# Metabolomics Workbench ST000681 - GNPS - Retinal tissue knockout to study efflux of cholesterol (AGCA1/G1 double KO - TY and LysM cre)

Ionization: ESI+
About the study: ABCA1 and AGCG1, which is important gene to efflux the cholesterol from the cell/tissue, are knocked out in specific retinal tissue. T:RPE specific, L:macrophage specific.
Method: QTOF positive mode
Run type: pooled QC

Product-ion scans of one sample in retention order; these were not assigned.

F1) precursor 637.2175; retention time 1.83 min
371.227|29;
512.360|3;
553.424|4;
570.457|100;
635.410|61

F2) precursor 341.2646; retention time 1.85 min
149.024|4;
205.098|10;
220.124|92;
223.149|6;
235.148|100;
314.143|5;
331.150|10;
331.210|16;
341.266|89

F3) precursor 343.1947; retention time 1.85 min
163.073|4;
220.124|50;
223.145|5;
235.148|55;
331.147|12;
331.212|11;
341.092|13;
341.228|4;
341.267|100;
343.193|31

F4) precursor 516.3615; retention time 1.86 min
220.124|17;
229.001|16;
235.148|46;
331.145|18;
341.265|14;
435.171|41;
439.247|42;
457.289|25;
465.188|15;
516.362|100

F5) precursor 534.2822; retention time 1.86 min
119.086|23;
235.148|16;
331.145|12;
435.167|27;
439.248|26;
457.289|41;
474.269|11;
475.268|43;
516.362|100;
517.258|39

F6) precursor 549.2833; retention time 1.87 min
59.063|44;
435.168|11;
457.293|13;
474.269|10;
475.271|44;
490.247|11;
516.364|33;
517.260|24;
532.275|23;
534.344|100

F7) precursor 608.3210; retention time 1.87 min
435.170|4;
475.271|10;
490.245|6;
516.368|11;
517.258|6;
532.280|11;
534.345|26;
548.305|6;
549.297|100;
608.325|61

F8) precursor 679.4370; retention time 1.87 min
133.085|4;
177.113|3;
459.280|26;
641.481|3;
658.510|100;
679.441|25

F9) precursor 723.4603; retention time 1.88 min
459.278|24;
641.483|3;
658.513|100;
679.439|60;
723.467|17

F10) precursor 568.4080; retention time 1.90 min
184.074|12;
492.344|7;
510.355|100;
531.387|7;
568.408|13

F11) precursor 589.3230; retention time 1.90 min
59.063|6;
184.074|16;
492.345|10;
510.355|100;
568.409|7;
589.325|50

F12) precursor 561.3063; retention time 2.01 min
59.063|4;
125.000|5;
184.073|67;
327.291|7;
492.345|24;
510.355|100;
561.308|22

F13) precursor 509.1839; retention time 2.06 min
147.020|9;
223.053|8;
279.114|6;
321.030|55;
335.175|7;
377.092|100;
433.154|63;
489.217|53;
506.246|8;
509.185|22

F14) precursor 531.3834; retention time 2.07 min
119.085|100;
133.065|29;
263.128|12;
307.117|10;
327.203|10;
397.201|17;
411.180|14;
453.126|8;
509.186|25;
526.433|33

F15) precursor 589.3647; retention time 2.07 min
59.063|100;
119.086|3;
397.200|4;
509.188|5;
531.275|56;
531.389|4;
569.232|89;
587.449|11

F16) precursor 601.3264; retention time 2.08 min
71.062|11;
532.275|4;
589.328|100;
591.336|90;
601.323|29

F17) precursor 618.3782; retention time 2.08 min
88.113|20;
531.273|2;
589.328|12;
591.337|12;
601.328|5;
618.378|100

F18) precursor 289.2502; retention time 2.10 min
119.084|11;
121.104|29;
123.115|6;
133.106|7;
135.116|9;
149.134|13;
191.180|100

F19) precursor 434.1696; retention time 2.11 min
148.119|4;
272.206|4;
321.027|5;
322.032|4;
336.180|5;
377.092|8;
378.093|10;
397.203|5;
399.306|61;
425.265|100

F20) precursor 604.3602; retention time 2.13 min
74.097|11;
397.198|4;
531.270|30;
553.254|75;
576.322|100;
604.358|55

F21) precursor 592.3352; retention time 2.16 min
59.062|5;
239.150|7;
313.203|4;
421.352|9;
428.375|6;
438.379|15;
443.334|100;
551.431|6;
592.338|40

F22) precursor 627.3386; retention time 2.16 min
97.076|10;
313.204|9;
331.216|7;
421.356|8;
428.374|5;
438.375|12;
443.333|81;
551.435|13;
592.338|100;
627.335|19

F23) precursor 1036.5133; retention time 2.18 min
503.304|19;
531.276|17;
548.300|9;
672.524|6;
716.552|100;
1036.513|7

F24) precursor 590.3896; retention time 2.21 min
59.063|100;
60.065|9;
313.205|6;
401.267|69;
531.275|6;
532.278|7;
588.456|8

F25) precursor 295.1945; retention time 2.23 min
56.968|16;
133.065|32;
145.106|6;
189.126|12;
221.115|10;
274.111|5;
274.158|5;
274.273|96;
278.173|8;
295.193|100

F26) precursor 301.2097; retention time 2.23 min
274.272|7;
295.196|6;
301.211|100

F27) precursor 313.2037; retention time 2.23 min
91.056|8;
149.023|15;
205.086|4;
301.141|100;
301.212|75;
313.206|23

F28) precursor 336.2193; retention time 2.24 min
149.023|15;
295.204|10;
301.140|100;
301.211|74;
313.155|7;
313.202|82;
331.217|36

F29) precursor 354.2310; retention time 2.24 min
151.097|100;
295.200|3;
301.139|14;
301.214|18;
313.207|24;
331.213|13;
333.300|43;
337.223|4;
350.327|37;
354.232|4

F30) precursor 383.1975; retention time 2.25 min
119.086|4;
301.141|3;
301.213|5;
313.205|22;
331.217|11;
333.301|3;
355.283|100;
383.200|68

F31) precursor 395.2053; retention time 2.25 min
147.118|4;
195.123|5;
301.140|4;
301.212|6;
313.206|15;
331.219|11;
355.282|79;
378.328|7;
383.199|100;
383.329|17

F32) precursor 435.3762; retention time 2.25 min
195.121|9;
313.207|21;
331.216|11;
355.282|80;
378.328|11;
383.199|100;
383.328|23;
395.225|13;
395.273|8;
395.343|12

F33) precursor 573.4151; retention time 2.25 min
313.204|14;
355.282|76;
378.331|16;
383.200|100;
383.328|30;
395.220|10;
435.177|12;
435.322|14;
435.359|11;
573.416|72

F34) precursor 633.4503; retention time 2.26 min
311.253|2;
355.283|3;
371.229|4;
573.352|3;
573.417|25;
584.470|26;
589.327|62;
589.429|56;
591.425|3;
633.454|100

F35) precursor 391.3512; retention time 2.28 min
71.087|3;
149.023|100;
167.034|15;
279.159|8

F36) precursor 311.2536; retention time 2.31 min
123.114|4;
125.098|5;
127.089|4;
189.129|16;
191.181|5;
227.200|4;
289.156|8;
289.253|25;
294.197|8;
311.254|100

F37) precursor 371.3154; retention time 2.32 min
59.063|52;
129.056|18;
147.062|16;
289.251|29;
311.252|100;
311.299|15;
337.206|19;
337.230|21;
337.278|11;
371.315|31

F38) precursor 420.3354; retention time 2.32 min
171.138|47;
289.247|18;
311.253|100;
337.207|22;
337.235|12;
337.289|10;
371.238|14;
371.255|14;
371.326|16;
420.339|15

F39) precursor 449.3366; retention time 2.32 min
59.062|100;
171.137|12;
311.257|16;
337.206|5;
371.315|7;
420.319|3;
449.336|26

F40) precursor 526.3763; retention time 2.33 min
171.137|5;
184.071|17;
185.075|7;
186.077|5;
311.254|10;
337.214|3;
354.251|4;
449.334|28;
508.367|3;
526.374|100

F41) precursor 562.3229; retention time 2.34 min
526.378|14;
545.401|100;
562.330|11

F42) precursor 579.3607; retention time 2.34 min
301.141|62;
503.255|4;
526.380|11;
545.398|100;
562.328|22;
562.379|25;
579.356|3

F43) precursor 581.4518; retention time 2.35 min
59.062|4;
301.139|100;
526.380|11;
545.401|73;
562.358|42;
562.429|3;
579.279|37;
579.361|4

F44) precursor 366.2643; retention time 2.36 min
88.113|92;
301.144|5;
342.373|100;
343.374|42;
366.260|6

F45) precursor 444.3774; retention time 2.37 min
59.062|4;
301.140|5;
302.145|4;
342.373|100;
343.377|38;
366.263|13;
366.299|3

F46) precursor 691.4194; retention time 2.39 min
301.140|23;
327.201|15;
413.265|66;
415.254|10;
523.422|6;
524.370|5;
540.444|69;
611.471|12;
628.497|100;
691.419|24

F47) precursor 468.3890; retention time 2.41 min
133.086|8;
177.112|6;
195.125|3;
239.148|100;
435.364|42;
452.394|92

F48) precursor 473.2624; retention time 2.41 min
59.063|20;
177.110|6;
239.148|76;
283.174|6;
435.368|35;
452.390|100;
468.316|9;
468.380|6;
473.266|19

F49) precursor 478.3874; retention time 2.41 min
88.113|100;
239.149|50;
283.179|5;
396.279|4;
435.372|32;
452.397|74;
468.396|6;
473.266|37;
473.324|29;
478.386|21

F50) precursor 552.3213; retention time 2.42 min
88.114|18;
239.149|52;
396.256|7;
435.366|54;
443.347|6;
452.394|100;
473.269|47;
473.324|46;
478.384|39;
552.329|28

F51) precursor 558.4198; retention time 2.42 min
239.148|47;
435.365|40;
452.396|100;
473.269|64;
473.322|63;
478.302|11;
478.393|44;
552.321|76;
552.377|16;
558.414|24

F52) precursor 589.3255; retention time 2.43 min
59.063|20;
219.174|21;
220.178|16;
371.229|3;
567.450|3;
583.387|3;
584.389|32;
584.468|22;
589.326|100

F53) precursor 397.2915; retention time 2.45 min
149.024|100;
167.032|9;
279.160|7;
391.283|24;
397.293|34

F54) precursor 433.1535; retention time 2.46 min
149.024|5;
301.143|6;
391.283|10;
397.293|28;
413.268|100;
413.322|37;
416.210|3;
433.157|6

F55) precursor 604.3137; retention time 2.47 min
413.268|4;
457.349|45;
501.375|100;
604.308|19

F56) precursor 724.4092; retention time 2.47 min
88.113|21;
581.242|6;
637.301|4;
695.359|74;
724.409|100

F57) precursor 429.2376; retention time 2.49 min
301.140|100;
327.218|9;
369.229|6;
371.226|11;
371.321|7;
412.177|11;
415.207|9;
415.234|9;
415.278|14;
415.332|12

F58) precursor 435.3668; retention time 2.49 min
239.144|8;
301.141|100;
327.217|10;
412.175|25;
415.207|8;
415.266|14;
415.327|14;
429.266|16;
429.300|16;
429.322|18

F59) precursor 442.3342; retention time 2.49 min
239.151|11;
301.139|100;
327.224|10;
412.173|26;
415.214|14;
415.277|18;
425.308|11;
429.260|11;
429.316|16;
435.296|14

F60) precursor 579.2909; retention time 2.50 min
301.139|100;
371.308|8;
412.177|17;
415.333|14;
425.298|9;
425.326|8;
429.234|11;
429.290|23;
442.351|9;
579.299|13

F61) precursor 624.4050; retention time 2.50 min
301.140|100;
412.194|9;
415.273|10;
429.239|10;
429.299|12;
429.381|10;
442.348|10;
579.292|10;
579.368|12;
579.529|11

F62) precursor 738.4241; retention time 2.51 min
102.091|2;
102.128|18;
581.241|6;
637.304|22;
659.288|70;
675.262|45;
738.419|100

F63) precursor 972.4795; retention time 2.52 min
581.243|13;
637.304|100;
638.311|21;
654.331|38;
655.336|6;
738.417|6;
972.480|16

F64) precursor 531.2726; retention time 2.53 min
119.086|45;
133.065|12;
195.123|9;
263.128|9;
307.118|5;
391.342|9;
397.201|10;
408.369|5;
411.181|8;
531.273|100

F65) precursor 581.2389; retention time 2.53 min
337.023|4;
393.090|3;
419.183|4;
525.179|10;
531.275|45;
553.257|100;
581.242|64

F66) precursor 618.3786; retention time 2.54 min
88.113|16;
337.023|10;
393.086|6;
469.119|5;
525.180|25;
531.273|34;
553.256|89;
581.245|100;
618.379|28

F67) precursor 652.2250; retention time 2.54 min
337.027|10;
393.088|6;
469.118|5;
525.178|17;
531.275|33;
553.251|100;
581.242|96;
618.378|49;
635.283|8

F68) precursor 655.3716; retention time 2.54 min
337.023|4;
393.086|5;
525.180|9;
526.183|17;
581.242|22;
582.244|60;
637.305|12;
638.307|100;
639.330|4;
639.962|5

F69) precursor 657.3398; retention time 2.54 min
525.181|14;
526.185|34;
581.245|23;
582.248|100;
583.249|8;
584.251|20;
637.305|15;
638.309|76;
640.314|79;
657.341|21

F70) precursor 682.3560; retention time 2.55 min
582.243|34;
583.248|14;
584.251|43;
637.300|22;
638.308|36;
640.314|100;
657.342|14;
659.283|30;
660.288|29;
682.363|37

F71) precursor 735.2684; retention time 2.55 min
582.246|29;
584.252|38;
637.302|28;
638.308|32;
640.315|100;
657.349|11;
659.290|28;
660.282|21;
682.362|65;
735.269|33

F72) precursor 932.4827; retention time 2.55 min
581.240|11;
584.250|4;
637.303|100;
638.305|4;
640.313|11;
654.331|47;
659.288|4;
682.358|9;
735.268|9;
932.473|8

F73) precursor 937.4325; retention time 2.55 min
301.141|13;
581.244|15;
637.305|100;
640.316|3;
654.331|27;
659.286|24;
682.365|3;
735.268|3;
932.485|4;
937.442|25

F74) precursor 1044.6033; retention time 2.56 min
301.141|10;
391.286|7;
391.341|4;
408.368|8;
581.245|10;
637.305|100;
654.333|50;
659.287|33;
937.434|27;
1044.614|20

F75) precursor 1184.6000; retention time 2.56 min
397.202|5;
531.274|100;
548.301|18;
581.237|3;
637.306|30;
654.332|10;
659.286|4;
937.435|4;
1044.606|5;
1184.601|56

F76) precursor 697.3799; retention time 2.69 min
525.178|8;
581.244|32;
637.307|100;
659.288|41

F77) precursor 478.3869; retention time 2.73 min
88.113|99;
327.220|13;
345.235|5;
347.316|13;
364.343|9;
369.237|4;
369.297|100;
478.390|47

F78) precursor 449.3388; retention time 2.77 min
59.063|96;
325.270|34;
449.336|100

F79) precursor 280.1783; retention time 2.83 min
121.028|4;
122.032|4;
149.023|100;
150.027|98;
205.086|6;
206.088|17

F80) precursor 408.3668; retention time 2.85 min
149.023|100;
167.034|16;
195.123|10;
279.159|7;
371.373|4;
391.285|34;
391.346|4;
397.197|8;
397.284|4;
408.366|5

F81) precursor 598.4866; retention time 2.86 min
59.063|52;
133.087|7;
279.153|6;
391.285|20;
415.206|9;
415.274|28;
455.136|17;
539.261|10;
581.461|24;
598.488|100

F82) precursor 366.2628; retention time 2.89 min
88.113|100;
149.023|19;
301.143|56;
366.260|4

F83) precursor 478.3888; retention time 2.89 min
88.113|100;
149.024|6;
301.140|45;
366.264|9;
478.390|20

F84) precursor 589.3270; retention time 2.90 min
59.063|49;
159.080|5;
419.183|2;
483.195|3;
531.272|15;
539.256|31;
553.256|69;
556.276|3;
556.433|2;
589.327|100

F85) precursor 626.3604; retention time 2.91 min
88.112|7;
531.274|9;
539.255|16;
553.252|46;
589.326|100;
626.359|20

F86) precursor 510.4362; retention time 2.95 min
133.086|7;
177.111|4;
184.072|27;
283.174|13;
299.294|2;
343.219|3;
409.262|2;
492.342|9;
493.410|56;
510.436|100

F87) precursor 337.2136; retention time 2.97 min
59.063|100;
247.237|7;
265.254|11;
283.172|4;
283.264|27;
284.295|42

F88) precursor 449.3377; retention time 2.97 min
59.063|100;
247.242|4;
283.265|8;
284.292|12;
311.294|6;
337.215|6;
370.369|7;
449.338|23

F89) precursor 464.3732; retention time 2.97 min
74.098|22;
247.241|9;
265.246|8;
283.261|18;
284.291|33;
311.303|10;
337.214|11;
370.374|13;
449.249|8;
449.336|100

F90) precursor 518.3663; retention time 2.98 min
159.063|100;
363.171|25;
370.374|18;
381.304|55;
419.228|14;
441.324|18;
449.336|90;
464.351|21;
492.407|23;
518.367|21

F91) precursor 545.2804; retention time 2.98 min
159.064|21;
183.040|22;
229.002|39;
379.109|11;
381.300|30;
435.169|100;
449.335|24;
492.400|10;
518.365|14;
545.282|28

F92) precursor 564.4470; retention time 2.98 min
183.041|21;
229.001|41;
309.278|41;
381.301|18;
435.168|100;
449.336|17;
545.278|30;
545.381|14;
547.418|13;
564.443|35

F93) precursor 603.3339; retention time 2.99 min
229.002|38;
309.278|100;
379.106|12;
381.297|15;
435.169|95;
449.332|14;
545.285|32;
545.377|12;
547.420|22;
564.442|55

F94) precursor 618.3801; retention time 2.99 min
88.112|70;
228.998|21;
309.276|100;
435.170|76;
545.274|30;
547.427|23;
564.443|58;
603.325|44;
608.457|47;
618.375|86

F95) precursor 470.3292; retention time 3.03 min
275.258|6;
302.144|3;
347.296|3;
413.267|33;
414.268|100;
453.305|3;
470.334|11

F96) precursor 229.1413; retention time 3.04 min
54.939|17;
55.055|17;
59.066|70;
120.088|100

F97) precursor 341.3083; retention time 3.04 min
59.063|100;
145.097|12;
152.064|12;
165.072|9;
168.052|9;
229.040|7;
229.108|18;
240.193|11;
247.045|11;
263.278|12

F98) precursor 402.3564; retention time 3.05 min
174.150|22;
253.251|33;
269.247|17;
327.294|100;
328.080|11;
341.101|13;
345.302|28;
381.241|13;
381.298|71;
402.360|96

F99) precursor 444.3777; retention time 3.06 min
59.063|14;
149.023|100;
167.031|15;
195.124|7;
253.257|8;
327.288|19;
381.290|9;
391.285|22;
402.338|9;
402.360|19

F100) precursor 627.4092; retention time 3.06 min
59.062|17;
161.132|30;
219.173|39;
327.287|20;
391.283|34;
402.354|32;
444.282|33;
444.382|20;
478.390|100;
573.335|32
